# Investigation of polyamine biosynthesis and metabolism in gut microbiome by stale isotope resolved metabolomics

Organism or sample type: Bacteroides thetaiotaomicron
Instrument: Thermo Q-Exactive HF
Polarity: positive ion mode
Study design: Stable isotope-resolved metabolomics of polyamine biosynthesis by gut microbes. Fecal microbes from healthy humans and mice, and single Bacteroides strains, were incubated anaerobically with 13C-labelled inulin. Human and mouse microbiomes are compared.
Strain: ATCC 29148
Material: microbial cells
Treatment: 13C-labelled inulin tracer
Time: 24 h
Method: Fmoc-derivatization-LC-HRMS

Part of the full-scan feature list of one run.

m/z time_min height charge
300.1990 1.12 5.1e6 2
294.8611 1.12 4.9e6 -
146.0601 1.12 4.5e6 -
139.0867 1.12 3.6e6 -
304.1768 1.12 3.4e6 -
273.1321 1.12 2.7e6 -
328.2027 1.12 2.2e6 -
251.1374 1.12 2.2e6 -
365.1573 1.12 2.2e6 -
231.1704 1.12 2.0e6 -
130.1592 1.12 1.8e6 -
240.1343 1.12 1.7e6 -
278.1857 1.12 1.7e6 -
328.4537 1.12 1.6e6 -
284.1858 1.12 1.4e6 -
286.1763 1.12 1.4e6 -
364.1874 1.12 1.4e6 -
356.7104 1.12 1.3e6 -
168.0632 1.12 1.3e6 -
488.2294 1.12 1.3e6 -
93.0704 1.12 1.2e6 -
182.0815 1.12 1.1e6 -
439.2916 1.12 1.1e6 -
239.1004 1.12 1.0e6 -
151.1231 1.12 1.0e6 -
248.1007 1.12 1.0e6 -
308.1217 1.12 1.0e6 -
137.1074 1.12 9.9e5 -
154.0475 1.12 9.4e5 -
105.0703 1.12 9.2e5 -
183.0742 1.12 8.3e5 -
263.6844 1.12 8.1e5 -
262.8393 1.12 8.0e5 -
565.0078 1.12 7.3e5 -
267.1320 1.12 7.1e5 -
320.7002 1.13 6.0e6 -
185.0922 1.13 4.9e6 -
144.9822 1.13 3.4e6 -
328.2230 1.13 3.2e6 -
249.0846 1.13 3.2e6 -
